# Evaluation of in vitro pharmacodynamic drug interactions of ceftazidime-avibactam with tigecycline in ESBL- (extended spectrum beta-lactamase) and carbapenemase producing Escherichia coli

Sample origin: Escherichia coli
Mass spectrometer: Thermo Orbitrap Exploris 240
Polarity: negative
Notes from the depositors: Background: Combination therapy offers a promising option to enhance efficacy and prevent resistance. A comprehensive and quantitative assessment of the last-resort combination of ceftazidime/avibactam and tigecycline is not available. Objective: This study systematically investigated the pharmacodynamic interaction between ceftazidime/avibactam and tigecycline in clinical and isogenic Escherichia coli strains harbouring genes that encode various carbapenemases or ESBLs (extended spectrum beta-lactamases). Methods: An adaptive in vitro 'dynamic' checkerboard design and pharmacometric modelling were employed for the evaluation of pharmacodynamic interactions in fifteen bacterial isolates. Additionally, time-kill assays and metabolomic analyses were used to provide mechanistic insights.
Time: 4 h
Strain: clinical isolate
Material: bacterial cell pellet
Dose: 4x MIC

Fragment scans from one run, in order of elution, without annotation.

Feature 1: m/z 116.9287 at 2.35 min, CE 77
mz <- c(43.9185, 63.0175, 99.9260, 116.9287)
intensity <- c(336, 345, 4531, 10000)

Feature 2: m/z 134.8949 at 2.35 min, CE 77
mz <- c(58.9307, 65.0145, 66.0098, 78.0478, 92.0256, 99.9262, 134.8946)
intensity <- c(376, 919, 552, 431, 4475, 1214, 10000)

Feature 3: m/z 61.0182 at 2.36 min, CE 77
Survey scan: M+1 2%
mz <- c(61.0182)
intensity <- c(10000)

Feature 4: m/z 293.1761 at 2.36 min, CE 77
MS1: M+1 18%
mz <- c(71.0142, 192.1165, 220.1471, 221.1549, 236.1056, 274.8823)
intensity <- c(678, 622, 5210, 10000, 5693, 854)

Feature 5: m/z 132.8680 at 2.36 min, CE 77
mz <- c(65.0144, 94.9019, 100.8940, 132.8681)
intensity <- c(120, 135, 108, 10000)

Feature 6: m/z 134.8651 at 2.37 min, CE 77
mz <- c(65.0146, 92.0255, 99.9259, 134.8656)
intensity <- c(413, 1779, 559, 10000)

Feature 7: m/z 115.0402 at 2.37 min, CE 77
mz <- c(97.9312, 115.0410)
intensity <- c(7354, 10000)

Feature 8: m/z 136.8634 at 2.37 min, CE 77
mz <- c(63.9930, 136.8631)
intensity <- c(357, 10000)

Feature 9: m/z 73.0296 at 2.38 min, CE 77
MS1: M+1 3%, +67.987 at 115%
mz <- c(50.7158, 73.0296)
intensity <- c(262, 10000)

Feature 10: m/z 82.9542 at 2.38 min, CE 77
mz <- c(41.0146, 41.9987, 50.9644, 66.9593, 82.9543)
intensity <- c(334, 84, 164, 1212, 10000)

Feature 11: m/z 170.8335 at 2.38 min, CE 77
mz <- c(73.9295, 140.9542, 153.9834, 170.8340)
intensity <- c(3018, 3069, 3425, 10000)

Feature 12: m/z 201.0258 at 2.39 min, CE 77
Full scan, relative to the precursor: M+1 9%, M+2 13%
mz <- c(59.0139, 94.0869, 98.0111, 155.6646, 169.7631)
intensity <- c(10000, 690, 720, 726, 797)

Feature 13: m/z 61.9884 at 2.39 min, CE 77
mz <- c(45.9935, 61.9885)
intensity <- c(673, 10000)

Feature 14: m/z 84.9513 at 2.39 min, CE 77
mz <- c(52.9614, 68.9565, 84.9514)
intensity <- c(186, 1531, 10000)

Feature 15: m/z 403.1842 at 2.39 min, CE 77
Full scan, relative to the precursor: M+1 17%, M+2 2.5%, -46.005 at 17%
mz <- c(57.0302, 61.9885, 118.0721, 298.1324, 311.7230)
intensity <- c(3164, 10000, 3657, 3398, 3223)

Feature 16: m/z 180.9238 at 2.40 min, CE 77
mz <- c(50.3782, 54.5636, 83.0250, 150.7602)
intensity <- c(1960, 1962, 10000, 1918)

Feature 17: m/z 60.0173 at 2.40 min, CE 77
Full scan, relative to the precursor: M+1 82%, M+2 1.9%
mz <- c(60.0173)
intensity <- c(10000)

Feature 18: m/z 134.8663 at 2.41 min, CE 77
mz <- c(45.9564, 65.0145, 66.0098, 88.9615, 92.0255, 99.9262, 134.8656)
intensity <- c(161, 319, 285, 145, 1664, 419, 10000)

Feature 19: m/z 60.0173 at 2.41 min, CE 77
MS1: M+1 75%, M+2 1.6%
mz <- c(47.8937)
intensity <- c(10000)

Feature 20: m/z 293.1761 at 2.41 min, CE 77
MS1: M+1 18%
mz <- c(71.0140, 192.1164, 193.1604, 220.1470, 220.1717, 221.1550, 221.1826, 236.1057, 236.1343, 274.8826)
intensity <- c(677, 668, 405, 4475, 402, 10000, 500, 5913, 424, 662)

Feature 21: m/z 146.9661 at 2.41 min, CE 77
mz <- c(61.9885)
intensity <- c(10000)

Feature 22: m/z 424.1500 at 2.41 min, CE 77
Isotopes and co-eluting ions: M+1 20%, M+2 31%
mz <- c(66.9594, 82.9543, 159.2593)
intensity <- c(826, 10000, 446)

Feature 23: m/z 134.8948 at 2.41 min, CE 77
mz <- c(60.0711, 63.0440, 65.0146, 66.0100, 92.0255, 99.9262, 134.8946)
intensity <- c(462, 449, 1676, 601, 5052, 890, 10000)

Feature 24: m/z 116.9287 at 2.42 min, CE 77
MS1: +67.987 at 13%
mz <- c(40.4290, 45.4734, 45.5222, 57.2708, 57.3820, 99.9260, 116.9286)
intensity <- c(759, 751, 658, 708, 762, 3701, 10000)

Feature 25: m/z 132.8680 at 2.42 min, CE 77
mz <- c(65.0147, 132.8681)
intensity <- c(271, 10000)

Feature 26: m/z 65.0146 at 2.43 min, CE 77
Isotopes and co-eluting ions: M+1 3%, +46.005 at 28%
mz <- c(64.0070, 65.0146)
intensity <- c(528, 10000)

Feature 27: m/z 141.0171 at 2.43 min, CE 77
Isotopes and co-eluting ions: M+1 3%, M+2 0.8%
mz <- c(59.0140)
intensity <- c(10000)

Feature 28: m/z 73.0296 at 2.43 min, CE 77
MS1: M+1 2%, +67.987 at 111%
mz <- c(44.2482, 73.0296)
intensity <- c(263, 10000)

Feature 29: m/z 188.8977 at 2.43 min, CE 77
mz <- c(66.9595, 82.9543)
intensity <- c(809, 10000)

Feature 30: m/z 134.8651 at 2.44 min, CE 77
mz <- c(65.0147, 66.0098, 92.0256, 99.9258, 134.8656)
intensity <- c(404, 212, 1674, 667, 10000)

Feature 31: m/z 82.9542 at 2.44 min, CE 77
mz <- c(41.0146, 50.9644, 66.9594, 82.9543)
intensity <- c(75, 142, 1066, 10000)

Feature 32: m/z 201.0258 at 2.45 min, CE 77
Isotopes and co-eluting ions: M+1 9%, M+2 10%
mz <- c(58.1356, 59.0139, 99.4923, 154.1420, 201.0284)
intensity <- c(834, 10000, 989, 864, 844)

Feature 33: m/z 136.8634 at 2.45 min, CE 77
mz <- c(99.9262, 136.8631)
intensity <- c(534, 10000)

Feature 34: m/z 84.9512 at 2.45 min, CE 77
mz <- c(52.9613, 68.9564, 84.9514)
intensity <- c(151, 1022, 10000)

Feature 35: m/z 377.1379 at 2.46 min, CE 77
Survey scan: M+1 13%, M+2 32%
mz <- c(65.0038, 154.9141, 220.3417, 286.8354)
intensity <- c(8149, 8970, 9761, 10000)

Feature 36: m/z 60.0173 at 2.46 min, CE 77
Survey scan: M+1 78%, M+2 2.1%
mz <- c(60.0173)
intensity <- c(10000)

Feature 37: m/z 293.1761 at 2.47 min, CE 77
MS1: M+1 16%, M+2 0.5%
mz <- c(71.0140, 96.9599, 192.1164, 193.1610, 220.1468, 221.1549, 236.1058, 274.8806)
intensity <- c(783, 451, 547, 573, 5425, 10000, 5376, 684)

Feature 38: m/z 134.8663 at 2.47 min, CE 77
mz <- c(42.9765, 65.0146, 66.0098, 69.9606, 92.0255, 99.9264, 134.8656)
intensity <- c(157, 485, 166, 152, 1626, 298, 10000)

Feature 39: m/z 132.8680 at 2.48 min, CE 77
mz <- c(45.7646, 47.0003, 94.6082, 106.0408, 132.8681)
intensity <- c(155, 159, 152, 150, 10000)

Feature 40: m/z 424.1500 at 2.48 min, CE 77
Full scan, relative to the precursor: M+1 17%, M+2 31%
mz <- c(66.9594, 82.9543, 213.0401)
intensity <- c(847, 10000, 449)
